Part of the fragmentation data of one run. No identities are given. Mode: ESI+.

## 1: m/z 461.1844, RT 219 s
strong	461.183
weak	372.653	350.128	258.096	327.351	393.150	444.300	374.127	385.161	233.155	326.128	384.137	108.081	321.150

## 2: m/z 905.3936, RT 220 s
strong	905.391
weak	903.372	875.348	490.208	597.225	889.369	489.206	861.373	137.059	682.285	390.135	461.178	902.384	611.248

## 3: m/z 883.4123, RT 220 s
strong	883.408	323.091	617.254	439.183	250.142	315.131	324.094	440.189	618.249
weak	201.056	521.082	589.256	256.060	422.159

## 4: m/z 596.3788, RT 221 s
strong	470.266	345.181	471.269
weak	346.185	166.087	285.160	344.172	180.102	472.274	213.138	178.088	225.140	271.144	272.152

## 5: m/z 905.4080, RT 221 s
strong	903.387	569.195	401.207	794.561	663.191	680.263	889.355	211.082	623.385	535.977	763.686	902.322	387.999	609.216

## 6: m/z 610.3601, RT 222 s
strong	610.358	168.103	607.182
weak	468.250	608.177	345.177	607.318	608.349	575.477	485.267	255.033	531.766	589.268	303.174

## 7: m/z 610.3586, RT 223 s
strong	610.361
weak	168.098	317.139	607.164	335.196	383.107	343.163	517.569	281.091	445.261	344.180	358.035	484.208	409.249

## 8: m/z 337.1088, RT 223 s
strong	337.105	326.157	126.092
weak	326.664	281.098	137.038	213.084	324.688	137.059	327.158	196.067	166.099	306.087	131.084

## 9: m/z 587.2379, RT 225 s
strong	587.235	256.060	439.183	343.173
weak	298.104	315.134	201.059	463.182	291.070	184.141	539.002	585.272	140.066	229.125

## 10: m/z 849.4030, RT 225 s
strong	849.404
weak	613.240	323.091	411.191	534.250	226.081	590.477	155.076	438.182	248.104	512.283	264.163	273.229	120.078

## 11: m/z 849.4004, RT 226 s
strong	323.093	520.239	657.158	411.190	147.044	439.182	615.238	807.405	588.243	715.153	445.525	614.272	845.693	570.280

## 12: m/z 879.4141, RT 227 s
strong	879.416
weak	614.259	613.251	644.270	643.261	419.196	535.254	167.065	480.082	177.050	605.800	506.188	534.261	592.310

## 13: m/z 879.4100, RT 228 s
strong	879.411
weak	177.055	323.094	422.162	439.169	439.188	145.030	613.253	178.055	614.239	643.240	472.336	614.272	571.235

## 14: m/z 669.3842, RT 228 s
strong	512.280	498.263	591.319	622.023
weak	499.258	513.284	669.394	510.231	308.072	440.144	593.458	459.170	209.112	197.085

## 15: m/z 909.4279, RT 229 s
strong	909.426
weak	643.267	644.270	757.354	564.272	507.199	760.201	550.249	645.279	879.496	605.181	477.198	587.175	730.363

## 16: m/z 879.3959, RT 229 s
strong	177.054	323.090
weak	439.179	615.230	145.030	323.021	651.297	616.241	158.925	437.164	877.375	291.071	452.334	422.164

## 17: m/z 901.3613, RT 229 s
strong	901.365
weak	441.119	396.064	513.043	711.323	887.435	282.192	427.031	599.685	623.041	573.091	458.773	104.099	756.084

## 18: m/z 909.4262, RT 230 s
strong	909.421
weak	643.262	550.256	289.157	897.857	757.355	601.247	615.278	465.197	616.275	507.215	907.377	759.354	551.278

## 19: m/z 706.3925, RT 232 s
strong	706.390	644.005
weak	411.225	447.704	682.913	608.154	703.402	622.026	631.914	319.126	674.537	227.123	643.261	704.366

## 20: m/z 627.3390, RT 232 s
strong	624.033	291.171	309.184	166.086	184.097	126.091
weak	150.091	609.333	468.251	293.186	623.040	625.039	310.186	593.344

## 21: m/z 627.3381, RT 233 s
strong	309.182	624.035	291.171	184.096	126.092	166.089	140.068
weak	310.188	150.091	344.174	468.232	294.192	290.925	337.174

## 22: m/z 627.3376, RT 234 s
strong	309.182	624.034	184.096	291.168	166.083	140.068	344.171
weak	126.089	337.172	627.341	310.183	593.336	623.027	625.051

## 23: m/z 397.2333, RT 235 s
strong	226.108	208.097	166.088
weak	303.182	395.211	138.060	167.090	152.071	374.441	365.125	323.189	235.194	315.234	390.186

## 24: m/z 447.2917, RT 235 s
strong	447.291	430.334
weak	255.213	273.221	431.342	161.134	136.062	147.120	274.222	430.235	403.198	173.136	385.185	275.226

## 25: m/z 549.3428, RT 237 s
strong	549.344	299.176	300.185	301.185	425.268
weak	285.160	241.174	225.141	227.153	302.199	286.166	140.071	424.261	426.275

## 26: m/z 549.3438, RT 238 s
strong	549.344	300.183	299.177
weak	301.187	425.263	426.272	226.147	300.142	241.173	225.138	547.374	424.254	164.073	285.170

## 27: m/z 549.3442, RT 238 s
strong	549.344	300.183	299.176
weak	301.187	425.266	424.262	426.269	225.140	241.169	227.155	226.145	285.165	239.157	271.144

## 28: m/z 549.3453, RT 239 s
strong	549.344	300.184	299.177
weak	301.186	425.266	424.259	225.135	241.171	426.269	285.165	271.147	226.148	164.072	239.154

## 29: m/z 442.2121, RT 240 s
strong	137.060	442.209	138.062	353.180
weak	308.061	439.180	353.680	265.053	175.036	160.036	325.099	267.172	173.076	344.674

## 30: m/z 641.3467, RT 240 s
strong	593.331	468.251	639.378	344.174	594.343	469.254
weak	285.162	345.176	291.171	343.167	470.259	301.159	108.082	331.166

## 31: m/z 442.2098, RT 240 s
strong	442.213	353.183	137.060	308.072
weak	353.679	354.179	439.184	344.663	291.072	138.068	351.097	177.059	267.169	264.151

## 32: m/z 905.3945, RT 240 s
strong	905.395
weak	244.097	541.125	565.189	476.330	859.956	691.147	712.505	485.693	257.011	148.886	819.367	429.067	463.192

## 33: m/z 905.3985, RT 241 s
strong	905.395
weak	902.367	692.827	903.403	582.250	637.161	334.387	883.805	747.383	755.429	295.155	668.727	723.836	509.453

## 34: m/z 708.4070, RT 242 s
strong	595.350	596.351	345.180	470.269
weak	705.995	593.320	402.658	283.095	194.881	303.163	655.586	639.000	225.165	285.159

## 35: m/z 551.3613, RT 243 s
strong	300.184	549.342	299.175	551.357	426.274	301.190
weak	425.267	302.190	227.160	164.071	427.282	549.293	424.249	272.153

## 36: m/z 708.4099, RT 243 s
strong	595.345	345.180	596.349	470.267
weak	471.263	706.360	111.083	556.783	241.810	346.185	583.035	472.273	580.538	585.060

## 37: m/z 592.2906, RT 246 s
strong	470.267	512.335	345.182	592.285	346.184	422.246	466.240	299.140	344.169	166.086	590.322
weak	547.322	343.166	467.233

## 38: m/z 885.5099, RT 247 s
strong	885.510
weak	635.347	760.425	761.430	881.415	343.164	510.251	883.486	166.087	177.053	882.388	397.214	594.649	636.360

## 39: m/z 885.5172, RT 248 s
strong	885.515
weak	635.338	343.163	761.431	344.174	760.430	883.495	636.343	762.440	119.099	178.061	284.149	167.073	595.196

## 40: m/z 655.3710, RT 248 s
strong	291.169	168.101	293.189	150.091	273.160	292.174	609.331
weak	275.138	610.326	655.368	203.155	224.122	275.176	166.087

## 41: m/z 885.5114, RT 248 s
strong	885.514	760.424
weak	510.259	343.163	635.348	761.451	636.364	636.331	163.064	158.999	517.321	319.216	635.027	666.106

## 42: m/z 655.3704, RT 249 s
strong	291.172	609.325	293.182	273.159	275.173
weak	168.103	177.051	274.163	150.091	166.091	275.139	337.211	349.213	550.053

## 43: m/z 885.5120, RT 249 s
strong	885.515	343.166
weak	760.427	635.345	510.261	636.348	761.429	882.761	883.457	810.130	883.350	508.231	742.409	614.707

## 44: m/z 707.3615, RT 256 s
strong	707.366	644.013	595.356
weak	345.182	622.031	596.353	660.028	507.816	301.154	344.171	564.262	705.360	470.266	124.077

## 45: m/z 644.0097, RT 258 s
strong	644.009
weak	640.400	641.013	357.025	413.138	415.012	435.192	581.460	147.047	345.100	435.075	517.203	601.979	492.188

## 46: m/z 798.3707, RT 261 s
strong	798.372
weak	180.104	673.295	501.254	529.098	383.126	449.223	455.151	273.181	305.196	481.233	622.023	656.239	623.099

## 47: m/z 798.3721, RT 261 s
strong	798.372	180.102
weak	629.289	673.305	458.230	383.128	432.196	622.039	718.775	459.202	561.998	277.168	751.989	329.123

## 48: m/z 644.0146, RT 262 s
strong	644.013
weak	345.185	281.938	622.024	641.017	493.093	277.792	247.918	641.373	358.787	336.109	345.123	381.131	416.204

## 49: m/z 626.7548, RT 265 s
strong	623.033	624.031
weak	625.040	204.973	246.922	247.932	177.054	267.936	541.009	245.933	147.046	287.952	290.930	529.983

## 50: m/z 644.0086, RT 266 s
strong	644.017
weak	594.332	353.140	410.372	640.933	220.090	147.045	263.095	504.099	301.105	309.109	544.040	579.785	593.814

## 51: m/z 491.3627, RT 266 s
strong	430.330	255.213	491.356	273.222	383.294	472.347
weak	431.333	161.131	412.318	473.352	413.325	432.337	467.777	393.830

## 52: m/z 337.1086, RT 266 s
strong	337.104
weak	326.165	299.780	331.149	325.695	319.201	285.153	333.943	295.147	326.054	322.241	158.044	301.187	326.653

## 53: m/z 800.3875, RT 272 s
strong	800.381
weak	180.099	339.136	798.359	344.182	221.156	658.287	738.419	229.075	366.114	512.188	319.122	416.157	621.275

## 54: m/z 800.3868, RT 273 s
strong	800.389
weak	365.115	344.171	339.136	472.191	796.314	490.195	150.090	615.277	323.105	765.367	782.382	340.134	657.286

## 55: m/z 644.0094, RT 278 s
strong	644.017
weak	641.345	641.007	571.744	277.207	595.012	303.171	630.608	346.170	177.052	544.654	293.155	443.539	501.733

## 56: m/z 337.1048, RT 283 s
strong	337.105
weak	180.102	335.224	177.039	293.092	205.829	157.103	309.203	97.061	171.010	298.155	335.099	240.143	291.022

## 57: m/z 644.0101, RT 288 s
strong	644.012
weak	149.098	595.028	412.042	379.180	517.989	427.920	527.147	621.970	238.050	503.075	161.005	260.089	98.982

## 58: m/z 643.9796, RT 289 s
strong	597.266	162.922	350.151	171.116	274.180	252.113	283.175	368.981	321.145	407.011	367.139	145.064	326.124	515.808

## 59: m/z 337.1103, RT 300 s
strong	335.224	312.010	181.031	234.942	269.096	313.948	206.942	313.218	295.012	221.151	251.093	260.108	279.045	326.693

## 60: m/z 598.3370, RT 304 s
strong	208.061	162.055	355.264
weak	190.050	595.349	356.268	345.185	596.357	163.058	471.263	470.263	209.057	437.195	145.098

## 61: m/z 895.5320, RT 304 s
strong	437.191
weak	438.202	873.536	437.084	428.969	144.099	566.351	90.979	260.074	708.329	776.304	84.043	411.785	425.095

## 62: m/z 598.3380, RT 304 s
strong	208.061	162.056	355.261
weak	595.345	209.062	190.049	356.264	580.328	598.339	345.175	596.355	140.066	191.050	563.318

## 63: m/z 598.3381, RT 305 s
strong	208.060	595.349	162.055	355.266
weak	190.049	146.058	345.180	470.265	596.360	356.263	373.272	471.275	147.042	346.192

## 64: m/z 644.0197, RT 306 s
strong	179.149	362.431	336.915	298.984	386.092	468.946	156.104	424.732	641.002	535.935	87.057	232.989	416.084	563.738

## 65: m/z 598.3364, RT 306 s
strong	208.061	162.056	355.264
weak	190.051	209.064	596.351	562.322	595.349	470.263	345.178	356.272	163.057	580.320	191.054

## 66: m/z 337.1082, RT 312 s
strong	337.104
weak	331.213	125.025	180.019	217.786	265.165	335.219	93.071	148.126	252.868	151.111	293.181	192.103	318.227

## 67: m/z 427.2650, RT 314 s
strong	285.242
weak	357.085	387.260	240.987	286.241	369.246	287.247	222.904	155.010	331.141	356.138	418.202	357.016	184.079

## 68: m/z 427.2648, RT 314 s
strong	285.244	286.249
weak	427.270	285.210	408.251	357.153	425.339	357.214	287.241	254.248	293.071	191.108	333.066	340.069

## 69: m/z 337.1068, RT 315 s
strong	337.103
weak	321.258	285.209	335.213	246.897	271.113	76.020	240.161	331.227	248.890	316.181	157.094	267.097	326.913

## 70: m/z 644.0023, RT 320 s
strong	644.012
weak	370.157	641.019	640.966	169.067	279.251	540.006	587.622	221.993	349.165	522.726	293.212	319.073	450.172

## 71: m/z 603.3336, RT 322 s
strong	299.258	518.288	566.308	188.093	584.320
weak	603.340	152.069	300.260	140.071	214.047	122.062	519.294	567.316	220.037

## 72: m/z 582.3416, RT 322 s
strong	192.065	146.059	355.266	174.055	162.054
weak	145.102	190.050	302.114	213.125	128.046	125.102	208.063	215.179	147.071

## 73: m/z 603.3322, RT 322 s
strong	299.259	188.094	518.282	566.314	584.325	603.332
weak	300.262	567.318	519.292	294.073	152.073	220.039	170.079	585.322

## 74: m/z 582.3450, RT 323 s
strong	192.067	146.060	355.262
weak	356.267	193.076	174.058	373.273	524.336	580.302	147.121	357.271	255.212	355.198	503.230

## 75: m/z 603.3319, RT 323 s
strong	299.257	518.289	584.326	566.311	188.091
weak	214.047	603.331	519.290	152.073	170.084	300.267	122.059	500.284	206.102

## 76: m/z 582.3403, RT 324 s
strong	192.065	355.264	146.059
weak	174.054	193.068	558.011	128.065	546.323	242.046	356.276	422.201	409.190	137.043	224.125

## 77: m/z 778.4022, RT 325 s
strong	313.274	532.307	778.406
weak	314.278	122.061	188.094	533.304	152.070	463.735	350.146	703.864	742.375	299.256	562.308

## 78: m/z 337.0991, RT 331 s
strong	143.082	110.973	319.234	250.973	261.181	293.972	119.025	171.034	98.984	221.072	99.042	184.077	313.183	190.964

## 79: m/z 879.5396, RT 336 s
strong	440.276
weak	299.260	442.283	787.333	441.285	572.750	379.219	794.133	600.615	502.723	633.364	300.266	540.791	772.792

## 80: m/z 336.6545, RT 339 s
strong	283.261	309.008	165.127	240.115	111.078	176.071	222.035	202.104	313.208	318.105	119.086	130.143	167.073	170.058

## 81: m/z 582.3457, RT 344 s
strong	208.060	162.055	176.091
weak	313.271	190.048	163.058	191.051	454.286	559.289	188.096	158.083	479.263	134.059	580.331

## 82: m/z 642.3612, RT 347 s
strong	642.368	539.274	339.290	558.326	557.290	607.336	510.174	639.252	188.089	220.178	341.220	445.888	625.367	588.322

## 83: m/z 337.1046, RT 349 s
strong	337.104
weak	315.940	322.225	171.121	216.975	326.156	216.005	316.684	332.231	239.824	187.114	301.140	136.931	330.940

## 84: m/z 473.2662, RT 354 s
strong	433.232	313.272
weak	434.236	308.946	270.927	415.220	346.038	454.092	118.922	195.002	83.085	382.988	442.221	291.098

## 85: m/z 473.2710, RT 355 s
strong	433.232	313.273
weak	456.081	415.217	308.946	434.238	314.278	120.966	467.203	136.935	279.853	194.997	228.977	451.754

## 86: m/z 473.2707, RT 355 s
strong	433.235	313.280	415.224
weak	456.089	454.090	434.235	449.199	120.964	458.102	433.102	467.206	327.086	127.086	451.741

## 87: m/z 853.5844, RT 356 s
strong	853.590
weak	477.281	793.901	437.265	357.100	708.882	549.311	473.267	718.032	536.742	622.351	492.220	652.409	759.324

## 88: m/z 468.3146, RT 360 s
strong	327.290
weak	184.071	171.022	262.923	466.227	328.308	120.083	294.268	198.056	309.041	349.225	434.985	149.129	177.005

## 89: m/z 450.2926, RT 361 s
strong	313.273
weak	436.279	450.292	216.064	393.245	192.038	97.101	350.951	448.259	105.067	279.289	237.920	418.317	109.100

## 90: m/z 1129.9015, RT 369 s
strong	359.295
weak	360.298	753.602	754.606	341.283	323.274	755.613	249.186	735.591	195.138	263.201	209.156	245.223	177.165

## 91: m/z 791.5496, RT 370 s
strong	451.272	433.263	791.549	434.267	415.256
weak	452.279	184.074	397.244	425.752	579.243	448.121	275.127	423.093	757.392

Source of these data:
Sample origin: Homo sapiens
Instrument: impact
Preparation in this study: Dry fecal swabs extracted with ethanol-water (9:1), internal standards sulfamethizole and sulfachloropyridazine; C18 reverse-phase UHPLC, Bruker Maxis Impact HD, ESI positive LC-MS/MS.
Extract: ethanol-water (9:1)
Clinical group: healthy
Time: day 24
Method: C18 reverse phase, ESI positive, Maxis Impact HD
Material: feces
Dataset: Malawi Legume Study
